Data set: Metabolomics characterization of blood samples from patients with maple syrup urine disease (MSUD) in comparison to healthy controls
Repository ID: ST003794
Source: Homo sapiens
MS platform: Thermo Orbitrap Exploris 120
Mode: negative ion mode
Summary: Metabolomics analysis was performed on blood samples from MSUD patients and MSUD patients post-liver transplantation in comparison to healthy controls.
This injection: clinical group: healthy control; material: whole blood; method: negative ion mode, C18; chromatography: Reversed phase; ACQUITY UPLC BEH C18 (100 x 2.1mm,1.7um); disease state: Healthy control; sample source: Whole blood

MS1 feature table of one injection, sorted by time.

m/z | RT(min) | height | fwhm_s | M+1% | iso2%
439.343 | 2.30 | 8.8e4 | 11 | - | -
203.021 | 2.30 | 5.9e4 | 3 | - | -
434.299 | 2.30 | 5.1e4 | 4 | - | -
293.249 | 2.30 | 5.1e4 | 3 | - | -
395.266 | 2.31 | 6.6e4 | 16 | - | -
483.273 | 2.31 | 5.4e4 | 3 | - | -
419.217 | 2.31 | 4.9e4 | 2 | - | -
604.362 | 2.31 | 4.3e5 | 3 | 31 | -
590.347 | 2.31 | 1.3e5 | 3 | - | -
871.582 | 2.31 | 1.0e5 | 9 | - | -
461.327 | 2.31 | 5.0e4 | 4 | - | -
381.232 | 2.32 | 2.1e5 | 3 | - | -
509.289 | 2.32 | 2.1e5 | 3 | 37 | -
435.296 | 2.32 | 1.6e5 | 13 | - | -
596.526 | 2.32 | 1.4e5 | 14 | 46 | -
480.273 | 2.32 | 1.2e5 | 3 | - | -
438.262 | 2.32 | 9.8e4 | 2 | - | -
561.251 | 2.32 | 9.6e4 | 4 | - | -
419.317 | 2.32 | 7.4e4 | 8 | - | -
519.406 | 2.32 | 7.1e4 | 8 | - | -
466.362 | 2.32 | 6.8e4 | 12 | - | -
475.307 | 2.32 | 5.4e4 | 3 | - | -
329.270 | 2.32 | 4.8e4 | 2 | - | -
815.564 | 2.32 | 4.7e4 | 7 | - | -
522.284 | 2.32 | 6.7e5 | 4 | 29 | -
502.294 | 2.32 | 3.4e5 | 4 | 38 | -
394.263 | 2.32 | 3.3e5 | 21 | - | -
353.216 | 2.32 | 2.5e5 | 5 | - | -
860.539 | 2.32 | 8.0e4 | 19 | - | -
129.976 | 2.32 | 6.0e4 | 6 | - | -
173.082 | 2.32 | 4.9e4 | 3 | - | -
415.264 | 2.32 | 2.8e5 | 3 | 25 | -
582.510 | 2.32 | 9.6e4 | 3 | - | -
174.002 | 2.32 | 8.6e4 | 9 | - | -
780.567 | 2.32 | 6.7e4 | 7 | - | -
257.240 | 2.32 | 6.1e4 | 4 | - | -
452.286 | 2.32 | 6.0e4 | 3 | - | -
936.594 | 2.32 | 5.7e4 | 7 | - | -
544.266 | 2.32 | 5.4e4 | 2 | - | -
478.259 | 2.33 | 1.8e5 | 4 | - | -
431.226 | 2.33 | 1.2e5 | 4 | - | -
856.598 | 2.33 | 9.9e4 | 13 | - | -
506.289 | 2.33 | 7.6e4 | 4 | - | -
313.275 | 2.33 | 6.2e4 | 8 | - | -
871.617 | 2.33 | 5.8e4 | 10 | - | -
319.228 | 2.33 | 3.7e5 | 2 | 21 | -
788.545 | 2.33 | 1.2e5 | 10 | - | -
835.526 | 2.33 | 6.0e4 | 5 | - | -
409.236 | 2.34 | 2.2e5 | 4 | 22 | -
285.244 | 2.34 | 1.7e5 | 4 | - | -
358.242 | 2.34 | 1.5e5 | 4 | - | -
494.289 | 2.34 | 1.3e5 | 3 | - | -
425.258 | 2.34 | 1.2e5 | 2 | - | -
504.275 | 2.34 | 1.2e5 | 3 | - | -
509.385 | 2.34 | 9.0e4 | 8 | - | -
265.217 | 2.34 | 6.0e4 | 5 | - | -
489.323 | 2.34 | 5.5e4 | 4 | - | -
846.622 | 2.34 | 4.9e4 | 2 | - | -
408.261 | 2.34 | 7.7e5 | 3 | 15 | 44
353.306 | 2.34 | 1.8e5 | 13 | - | -
423.273 | 2.34 | 1.5e5 | 3 | - | -
724.529 | 2.34 | 1.5e5 | 14 | - | -
321.211 | 2.34 | 1.4e5 | 3 | - | -
862.617 | 2.34 | 1.1e5 | 12 | 57 | -
407.265 | 2.34 | 1.0e5 | 2 | - | -
517.390 | 2.34 | 1.0e5 | 14 | 36 | -
422.277 | 2.34 | 7.7e4 | 2 | - | -
939.531 | 2.34 | 7.4e4 | 1 | 77 | -
515.189 | 2.34 | 7.0e4 | 3 | - | -
520.305 | 2.34 | 6.7e4 | 2 | - | -
479.195 | 2.34 | 6.0e4 | 3 | - | -
333.226 | 2.34 | 6.0e4 | 2 | - | -
68.996 | 2.34 | 5.6e4 | 6 | - | -
726.544 | 2.34 | 5.6e4 | 3 | - | -
160.936 | 2.35 | 7.3e5 | 13 | - | -
392.292 | 2.35 | 6.0e5 | 38 | - | -
607.473 | 2.35 | 4.5e5 | 2 | 45 | 10
385.236 | 2.35 | 3.6e5 | 4 | 30 | -
833.519 | 2.35 | 3.4e5 | 7 | 45 | -
412.343 | 2.35 | 3.3e5 | 4 | 27 | -
635.508 | 2.35 | 2.7e5 | 2 | 31 | -
388.211 | 2.35 | 2.1e5 | 2 | - | -
75.809 | 2.35 | 1.8e5 | 2 | - | -
371.220 | 2.35 | 1.6e5 | 2 | - | -
450.263 | 2.35 | 1.6e5 | 4 | - | -
649.524 | 2.35 | 1.5e5 | 2 | 33 | -
441.279 | 2.35 | 1.2e5 | 4 | 47 | -
345.243 | 2.35 | 1.1e5 | 2 | - | -
87.009 | 2.35 | 9.6e4 | 42 | - | -
764.600 | 2.35 | 9.6e4 | 12 | - | -
165.038 | 2.35 | 8.8e4 | 8 | - | -
433.333 | 2.35 | 7.3e4 | 6 | - | -
365.251 | 2.35 | 6.9e4 | 2 | - | -
401.210 | 2.35 | 6.7e4 | 1 | - | -
950.610 | 2.35 | 5.7e4 | 5 | - | -
872.585 | 2.35 | 5.0e4 | 7 | - | -
339.210 | 2.35 | 4.9e4 | 3 | - | -
245.984 | 2.35 | 4.9e4 | 6 | - | -
788.508 | 2.35 | 4.7e4 | 4 | - | -
117.020 | 2.35 | 4.5e4 | 2 | - | -
793.559 | 2.35 | 1.2e5 | 10 | 50 | -
403.158 | 2.35 | 1.1e5 | 2 | - | -
339.233 | 2.35 | 1.0e5 | 5 | - | -
859.534 | 2.35 | 1.0e5 | 16 | - | -
435.252 | 2.35 | 9.6e4 | 4 | - | -
664.420 | 2.35 | 8.8e4 | 2 | - | -
460.283 | 2.35 | 8.6e4 | 5 | - | -
351.221 | 2.35 | 8.5e4 | 3 | - | -
844.563 | 2.35 | 6.3e4 | 8 | - | -
352.286 | 2.35 | 5.9e4 | 2 | - | -
239.067 | 2.35 | 5.0e4 | 6 | - | -
123.902 | 2.35 | 5.0e4 | 5 | - | -
351.291 | 2.36 | 2.6e5 | 5 | - | -
378.277 | 2.36 | 2.2e5 | 21 | - | -
360.193 | 2.36 | 1.4e5 | 3 | - | -
589.448 | 2.36 | 6.4e4 | 4 | - | -
679.515 | 2.36 | 4.8e4 | 2 | - | -
469.284 | 2.36 | 4.8e4 | 2 | - | -
445.332 | 2.36 | 6.1e5 | 5 | - | -
458.349 | 2.36 | 5.0e5 | 3 | 35 | -
398.328 | 2.36 | 2.1e5 | 4 | 32 | -
444.333 | 2.36 | 2.0e5 | 2 | - | -
335.221 | 2.36 | 1.1e5 | 1 | - | -
312.823 | 2.36 | 6.0e4 | 19 | - | -
413.302 | 2.36 | 5.8e4 | 2 | - | -
144.103 | 2.36 | 5.7e4 | 2 | - | -
585.492 | 2.36 | 4.7e4 | 2 | - | -
763.597 | 2.37 | 1.9e5 | 12 | - | -
827.564 | 2.37 | 1.3e5 | 3 | - | -
491.374 | 2.37 | 1.2e5 | 8 | - | -
353.343 | 2.37 | 8.5e4 | 9 | - | -
508.328 | 2.37 | 7.3e4 | 4 | - | -
383.317 | 2.37 | 6.8e4 | 6 | - | -
396.312 | 2.37 | 6.3e4 | 2 | - | -
422.268 | 2.37 | 6.0e4 | 4 | - | -
381.260 | 2.37 | 5.0e4 | 2 | - | -
861.605 | 2.37 | 5.0e4 | 2 | - | -
173.118 | 2.37 | 4.5e4 | 3 | - | -
470.349 | 2.37 | 3.1e5 | 3 | 29 | -
424.343 | 2.37 | 1.7e5 | 3 | 32 | -
526.337 | 2.37 | 4.9e4 | 2 | - | -
188.093 | 2.37 | 4.7e4 | 2 | - | -
840.576 | 2.37 | 5.4e5 | 8 | 57 | 21
101.934 | 2.37 | 4.6e5 | 3 | - | -
359.241 | 2.37 | 1.2e5 | 2 | - | -
306.135 | 2.37 | 8.5e4 | 4 | - | -
600.412 | 2.37 | 6.5e4 | 6 | - | -
211.134 | 2.37 | 4.6e4 | 1 | - | -
537.416 | 2.38 | 6.8e5 | 4 | 40 | -
749.581 | 2.38 | 9.4e4 | 11 | - | -
565.448 | 2.38 | 6.1e4 | 2 | - | -
173.082 | 2.38 | 5.5e4 | 4 | - | -
114.024 | 2.38 | 4.7e4 | 2 | - | -
467.374 | 2.38 | 7.3e5 | 5 | 36 | -
774.545 | 2.38 | 7.2e5 | 14 | 54 | -
626.277 | 2.38 | 2.2e5 | 2 | - | -
826.561 | 2.38 | 2.1e5 | 9 | - | -
446.336 | 2.38 | 1.8e5 | 5 | - | -
364.211 | 2.38 | 1.4e5 | 4 | - | -
313.079 | 2.38 | 1.4e5 | 5 | - | -
410.328 | 2.38 | 1.3e5 | 4 | - | -
421.332 | 2.38 | 1.2e5 | 6 | - | -
730.308 | 2.38 | 9.5e4 | 1 | 58 | -
96.020 | 2.38 | 9.3e4 | 3 | - | -
533.458 | 2.38 | 8.7e4 | 4 | - | -
725.594 | 2.38 | 7.9e4 | 5 | - | -
117.020 | 2.38 | 7.7e4 | 3 | - | -
683.101 | 2.38 | 5.8e4 | 2 | - | -
434.277 | 2.38 | 5.7e4 | 3 | - | -
557.321 | 2.39 | 7.0e5 | 4 | 27 | -
325.239 | 2.39 | 4.4e5 | 3 | - | -
622.335 | 2.39 | 3.7e5 | 6 | - | -
611.508 | 2.39 | 3.4e5 | 4 | 54 | -
530.302 | 2.39 | 2.5e5 | 3 | - | -
481.313 | 2.39 | 2.1e5 | 3 | - | -
455.195 | 2.39 | 1.6e5 | 2 | - | -
511.401 | 2.39 | 1.6e5 | 3 | - | -
464.278 | 2.39 | 1.4e5 | 4 | - | -
626.526 | 2.39 | 1.1e5 | 4 | - | -
383.265 | 2.39 | 1.1e5 | 3 | - | -
798.566 | 2.39 | 9.0e4 | 2 | - | -
161.063 | 2.39 | 8.1e4 | 14 | - | -
481.353 | 2.39 | 7.6e4 | 4 | - | -
535.473 | 2.39 | 6.6e4 | 4 | - | -
490.294 | 2.39 | 6.5e4 | 1 | - | -
204.085 | 2.39 | 6.0e4 | 18 | - | -
313.275 | 2.39 | 4.9e4 | 2 | - | -
539.432 | 2.39 | 5.6e5 | 5 | 29 | -
636.350 | 2.39 | 4.7e5 | 4 | 29 | -
69.808 | 2.39 | 3.9e5 | 3 | - | -
583.474 | 2.39 | 3.8e5 | 1 | 35 | -
774.566 | 2.39 | 3.6e5 | 2 | 43 | -
239.060 | 2.39 | 2.9e5 | 4 | - | -
341.251 | 2.39 | 2.7e5 | 4 | 28 | -
347.220 | 2.39 | 2.4e5 | 2 | - | -
947.610 | 2.39 | 2.0e5 | 2 | 39 | -
399.274 | 2.39 | 2.0e5 | 4 | - | -
377.210 | 2.39 | 1.3e5 | 2 | - | -
860.602 | 2.39 | 1.2e5 | 9 | - | -
133.031 | 2.39 | 1.1e5 | 19 | - | -
582.341 | 2.39 | 1.1e5 | 3 | - | -
331.255 | 2.39 | 1.0e5 | 4 | - | -
532.300 | 2.39 | 9.8e4 | 2 | - | -
639.324 | 2.39 | 9.4e4 | 4 | - | -
395.247 | 2.39 | 7.7e4 | 2 | - | -
340.254 | 2.39 | 7.2e4 | 3 | - | -
227.205 | 2.39 | 7.1e4 | 2 | - | -
456.193 | 2.39 | 6.5e4 | 3 | - | -
584.357 | 2.39 | 6.4e4 | 2 | - | -
158.941 | 2.39 | 5.9e4 | 4 | - | -
581.455 | 2.39 | 5.9e4 | 1 | - | -
762.508 | 2.39 | 5.2e4 | 2 | - | -
361.236 | 2.40 | 7.7e5 | 4 | 19 | -
792.555 | 2.40 | 2.7e5 | 12 | - | -
380.257 | 2.40 | 2.1e5 | 8 | - | -
413.291 | 2.40 | 2.1e5 | 4 | 40 | -
280.226 | 2.40 | 1.6e5 | 2 | - | -
379.158 | 2.40 | 1.5e5 | 3 | - | -
421.299 | 2.40 | 1.3e5 | 4 | - | -
504.310 | 2.40 | 1.3e5 | 5 | - | -
608.357 | 2.40 | 9.5e4 | 4 | - | -
552.204 | 2.40 | 9.1e4 | 4 | - | -
381.338 | 2.40 | 8.9e4 | 5 | - | -
638.308 | 2.40 | 8.9e4 | 5 | - | -
69.808 | 2.40 | 8.5e4 | 3 | - | -
803.600 | 2.40 | 8.0e4 | 14 | - | -
683.547 | 2.40 | 7.6e4 | 2 | - | -
760.549 | 2.40 | 7.5e4 | 9 | - | -
185.118 | 2.40 | 6.9e4 | 14 | - | -
165.019 | 2.40 | 6.9e4 | 2 | - | -
163.037 | 2.40 | 6.9e4 | 17 | - | -
788.581 | 2.40 | 6.6e4 | 15 | - | -
329.242 | 2.40 | 6.1e4 | 3 | - | -
173.046 | 2.40 | 5.8e4 | 21 | - | -
520.266 | 2.40 | 5.7e4 | 2 | - | -
240.059 | 2.40 | 5.3e4 | 2 | - | -
591.463 | 2.40 | 3.9e5 | 5 | 43 | -
625.524 | 2.40 | 1.7e5 | 4 | - | -
534.282 | 2.40 | 1.4e5 | 3 | - | -
775.596 | 2.40 | 1.1e5 | 11 | - | -
652.324 | 2.40 | 9.0e4 | 2 | - | -
662.365 | 2.40 | 9.0e4 | 4 | - | -
352.294 | 2.40 | 7.1e4 | 4 | - | -
648.350 | 2.40 | 7.1e4 | 3 | - | -
121.031 | 2.40 | 5.5e4 | 2 | - | -
421.280 | 2.40 | 5.4e4 | 2 | - | -
480.310 | 2.41 | 6.5e5 | 4 | - | -
447.348 | 2.41 | 2.6e5 | 8 | - | -
560.297 | 2.41 | 1.2e5 | 4 | - | -
391.281 | 2.41 | 9.9e4 | 2 | - | -
812.545 | 2.41 | 8.7e4 | 11 | 62 | -
326.242 | 2.41 | 8.4e4 | 3 | - | -
355.264 | 2.41 | 7.6e4 | 3 | - | -
128.960 | 2.41 | 6.8e4 | 4 | - | -
407.301 | 2.41 | 6.7e4 | 16 | - | -
235.979 | 2.41 | 6.7e4 | 9 | - | -
725.532 | 2.41 | 6.6e4 | 28 | - | -
700.528 | 2.41 | 5.2e4 | 6 | - | -
448.320 | 2.41 | 4.8e4 | 3 | - | -
389.283 | 2.41 | 2.0e5 | 4 | - | -
346.177 | 2.41 | 9.5e4 | 2 | - | -
435.348 | 2.41 | 8.5e4 | 5 | - | -
537.256 | 2.41 | 6.7e4 | 2 | - | -
82.028 | 2.41 | 6.5e4 | 35 | - | -
343.266 | 2.41 | 6.4e4 | 4 | - | -
800.581 | 2.41 | 5.4e4 | 2 | - | -
146.035 | 2.41 | 1.4e5 | 29 | - | -
742.444 | 2.41 | 1.3e5 | 2 | 69 | -
397.332 | 2.41 | 1.0e5 | 7 | - | -
367.244 | 2.41 | 7.9e4 | 19 | - | -
589.448 | 2.41 | 7.2e4 | 5 | - | -
417.322 | 2.41 | 5.4e4 | 4 | - | -
104.021 | 2.42 | 6.4e5 | 15 | - | -
333.265 | 2.42 | 2.0e5 | 3 | - | -
524.277 | 2.42 | 1.6e5 | 4 | 28 | -
729.383 | 2.42 | 1.2e5 | 3 | - | -
273.979 | 2.42 | 1.1e5 | 14 | - | -
583.337 | 2.42 | 1.1e5 | 3 | - | -
602.428 | 2.42 | 7.8e4 | 9 | - | -
413.270 | 2.42 | 6.5e4 | 2 | - | -
776.600 | 2.42 | 5.5e4 | 8 | - | -
508.350 | 2.42 | 1.2e5 | 16 | - | -
112.999 | 2.42 | 8.5e4 | 9 | - | -
306.110 | 2.42 | 6.8e4 | 3 | - | -
204.085 | 2.42 | 6.2e4 | 7 | - | -
530.325 | 2.42 | 5.5e4 | 6 | - | -
814.561 | 2.43 | 1.4e5 | 22 | - | -
448.352 | 2.43 | 9.3e4 | 6 | - | -
405.268 | 2.43 | 8.4e4 | 2 | - | -
805.439 | 2.43 | 7.8e4 | 2 | - | -
339.290 | 2.43 | 6.8e4 | 4 | - | -
405.284 | 2.43 | 6.8e4 | 3 | - | -
752.559 | 2.43 | 6.2e4 | 16 | - | -
199.170 | 2.43 | 6.2e4 | 1 | - | -
439.273 | 2.43 | 5.5e4 | 6 | - | -
863.622 | 2.43 | 4.6e4 | 2 | - | -
359.280 | 2.43 | 1.0e5 | 4 | - | -
66.591 | 2.43 | 9.5e4 | 3 | - | -
585.489 | 2.43 | 7.7e4 | 2 | - | -
769.548 | 2.43 | 7.6e4 | 8 | - | -
450.315 | 2.43 | 6.8e4 | 16 | - | -
174.002 | 2.43 | 6.4e4 | 4 | - | -
763.544 | 2.43 | 5.9e4 | 6 | - | -
697.357 | 2.43 | 5.6e4 | 2 | - | -
493.390 | 2.44 | 1.9e5 | 8 | - | -
606.378 | 2.44 | 9.3e4 | 5 | 54 | -
640.347 | 2.44 | 1.6e5 | 3 | 47 | -
327.291 | 2.44 | 1.4e5 | 6 | - | -
85.171 | 2.44 | 8.3e4 | 12 | - | -
457.317 | 2.44 | 6.8e4 | 6 | - | -
345.264 | 2.44 | 5.4e4 | 3 | - | -
295.264 | 2.45 | 2.1e5 | 4 | - | -
411.273 | 2.45 | 1.2e5 | 2 | - | -
822.614 | 2.45 | 8.9e4 | 13 | - | -
721.541 | 2.45 | 7.7e4 | 6 | - | -
861.605 | 2.45 | 6.9e4 | 5 | - | -
844.498 | 2.45 | 6.5e4 | 6 | - | -
301.218 | 2.45 | 4.5e4 | 3 | - | -
654.363 | 2.45 | 4.4e5 | 4 | 37 | -
538.352 | 2.45 | 2.3e5 | 3 | 31 | -
789.444 | 2.45 | 1.1e5 | 3 | - | -
530.370 | 2.45 | 1.0e5 | 7 | - | -
393.302 | 2.45 | 7.7e4 | 4 | - | -
390.268 | 2.45 | 7.5e4 | 2 | - | -
780.567 | 2.45 | 6.7e4 | 7 | - | -
494.393 | 2.45 | 6.7e4 | 8 | - | -
290.115 | 2.45 | 6.1e4 | 2 | - | -
772.454 | 2.45 | 5.4e4 | 1 | - | -
79.018 | 2.45 | 4.8e4 | 3 | - | -
391.272 | 2.45 | 4.7e4 | 2 | - | -
508.282 | 2.46 | 2.5e5 | 2 | 26 | -
640.241 | 2.46 | 2.1e5 | 4 | 37 | -
740.472 | 2.46 | 1.1e5 | 3 | - | -
250.145 | 2.46 | 8.2e4 | 6 | - | -
562.255 | 2.46 | 7.5e4 | 4 | - | -
608.320 | 2.46 | 6.4e4 | 5 | - | -
245.984 | 2.46 | 6.2e4 | 7 | - | -
361.258 | 2.46 | 5.8e4 | 2 | - | -
90.028 | 2.46 | 4.8e4 | 3 | - | -
465.324 | 2.46 | 4.6e4 | 4 | - | -
582.510 | 2.46 | 4.6e4 | 4 | - | -
129.056 | 2.46 | 4.6e4 | 4 | - | -
355.285 | 2.46 | 4.5e4 | 3 | - | -
136.892 | 2.46 | 1.5e5 | 9 | - | -
737.530 | 2.46 | 1.1e5 | 5 | - | -
725.388 | 2.46 | 8.3e4 | 2 | - | -
518.287 | 2.46 | 8.1e4 | 4 | - | -
786.470 | 2.46 | 7.7e4 | 2 | - | -
592.362 | 2.46 | 6.7e4 | 4 | - | -
112.052 | 2.46 | 6.2e4 | 7 | - | -
165.019 | 2.46 | 6.0e4 | 5 | - | -
130.946 | 2.46 | 5.7e4 | 4 | - | -
381.260 | 2.46 | 5.5e4 | 4 | - | -
82.028 | 2.46 | 5.3e4 | 4 | - | -
135.895 | 2.46 | 5.1e4 | 4 | - | -
546.281 | 2.46 | 3.5e5 | 4 | 31 | -
536.209 | 2.46 | 8.0e4 | 3 | - | -
201.042 | 2.46 | 5.6e4 | 8 | - | -
505.333 | 2.46 | 5.3e4 | 5 | - | -
556.385 | 2.46 | 5.2e4 | 5 | - | -
695.466 | 2.47 | 1.6e5 | 8 | - | -
473.364 | 2.47 | 1.4e5 | 5 | - | -
161.914 | 2.47 | 1.1e5 | 8 | - | -
623.338 | 2.47 | 9.5e4 | 7 | - | -
369.312 | 2.47 | 9.3e4 | 2 | - | -
571.437 | 2.47 | 5.3e4 | 4 | - | -
435.315 | 2.47 | 4.5e4 | 3 | - | -
745.550 | 2.47 | 6.0e5 | 9 | 45 | 15
736.527 | 2.47 | 2.1e5 | 10 | - | -
762.541 | 2.47 | 1.6e5 | 7 | - | -
538.315 | 2.47 | 1.2e5 | 4 | - | -
423.348 | 2.47 | 9.6e4 | 8 | - | -
81.506 | 2.47 | 9.4e4 | 5 | - | -
200.859 | 2.47 | 7.2e4 | 5 | - | -
84.397 | 2.47 | 7.2e4 | 6 | - | -
594.378 | 2.47 | 6.2e4 | 4 | - | -
421.280 | 2.47 | 5.6e4 | 5 | - | -
717.525 | 2.47 | 5.2e4 | 4 | - | -
685.527 | 2.47 | 5.1e4 | 2 | - | -
752.558 | 2.47 | 5.1e4 | 4 | - | -
144.923 | 2.48 | 6.2e4 | 6 | - | -
407.310 | 2.48 | 5.2e4 | 4 | - | -
650.367 | 2.48 | 2.3e5 | 5 | - | -
262.038 | 2.48 | 5.4e4 | 2 | - | -
508.305 | 2.48 | 5.3e4 | 4 | - | -
520.409 | 2.48 | 5.2e4 | 6 | - | -
412.286 | 2.49 | 1.1e5 | 4 | - | -
492.362 | 2.49 | 9.8e4 | 14 | - | -
682.394 | 2.49 | 8.9e4 | 4 | - | -
511.304 | 2.49 | 7.6e4 | 4 | - | -
450.367 | 2.49 | 6.5e4 | 6 | - | -
522.321 | 2.49 | 5.0e4 | 2 | - | -
449.312 | 2.49 | 2.2e5 | 22 | - | -
475.282 | 2.49 | 7.2e4 | 3 | - | -
823.616 | 2.49 | 5.9e4 | 7 | - | -
389.270 | 2.49 | 5.7e4 | 4 | - | -
683.101 | 2.49 | 4.9e4 | 6 | - | -
347.259 | 2.50 | 2.7e5 | 4 | 26 | -
466.294 | 2.50 | 1.9e5 | 5 | 29 | -
506.290 | 2.50 | 8.9e4 | 2 | - | -
